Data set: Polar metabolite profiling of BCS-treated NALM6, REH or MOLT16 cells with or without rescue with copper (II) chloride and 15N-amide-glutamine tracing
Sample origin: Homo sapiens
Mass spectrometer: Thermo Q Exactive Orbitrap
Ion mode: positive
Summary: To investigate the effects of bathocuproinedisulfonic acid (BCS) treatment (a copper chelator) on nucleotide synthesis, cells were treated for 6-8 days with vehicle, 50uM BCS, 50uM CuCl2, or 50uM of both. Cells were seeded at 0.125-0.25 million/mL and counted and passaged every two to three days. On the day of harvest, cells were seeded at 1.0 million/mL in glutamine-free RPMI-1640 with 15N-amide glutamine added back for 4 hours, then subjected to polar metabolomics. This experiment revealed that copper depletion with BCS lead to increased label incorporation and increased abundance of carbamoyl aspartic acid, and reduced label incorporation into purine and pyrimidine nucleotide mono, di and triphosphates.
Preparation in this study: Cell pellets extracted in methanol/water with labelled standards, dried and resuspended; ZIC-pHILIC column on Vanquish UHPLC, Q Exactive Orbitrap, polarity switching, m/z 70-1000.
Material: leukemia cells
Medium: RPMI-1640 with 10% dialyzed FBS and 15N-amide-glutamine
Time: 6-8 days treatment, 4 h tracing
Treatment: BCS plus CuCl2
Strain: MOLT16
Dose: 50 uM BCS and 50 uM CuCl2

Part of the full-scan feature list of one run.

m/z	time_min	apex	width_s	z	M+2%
461.103	12.48	8.3e4	18	-	-
434.092	12.48	6.4e4	41	-	-
546.989	12.51	1.4e5	17	1	-
289.016	12.51	7.4e4	17	-	-
298.186	12.51	6.6e4	29	-	-
529.082	12.51	6.2e4	32	-	-
505.960	12.53	6.8e5	18	1	18
527.941	12.53	1.1e5	21	-	-
112.051	12.56	6.2e4	55	-	-
522.989	12.58	5.9e4	20	-	-
342.042	12.61	1.9e5	15	-	-
266.050	12.61	1.5e5	17	-	-
249.024	12.61	9.6e4	15	-	-
370.075	12.61	7.5e4	17	-	-
271.005	12.63	1.6e5	15	-	-
302.242	12.63	9.8e4	194	-	-
286.979	12.63	9.5e4	14	-	-
292.987	12.63	8.9e4	17	-	-
335.071	12.63	8.4e4	18	-	-
248.040	12.66	3.8e5	14	-	-
383.021	12.66	3.8e5	17	1	-
361.039	12.66	3.6e5	20	-	-
359.057	12.66	3.2e5	93	-	-
400.087	12.66	2.0e5	17	-	-
378.065	12.66	1.9e5	23	-	-
306.092	12.66	9.2e4	12	-	-
328.074	12.66	8.9e4	14	-	-
405.043	12.66	7.0e4	15	-	-
168.030	12.66	6.2e4	20	-	-
398.994	12.66	6.2e4	15	-	-
403.059	12.66	6.0e4	27	-	-
476.101	12.66	5.8e4	42	-	-
617.945	12.68	6.5e4	56	-	-
221.003	12.68	5.9e4	20	-	-
189.160	12.71	6.0e5	18	1	-
148.074	12.71	5.9e5	6	-	-
392.081	12.71	8.6e4	21	-	-
203.067	12.71	7.0e4	12	-	-
345.049	12.73	1.5e5	20	1	-
362.036	12.73	1.3e5	17	-	-
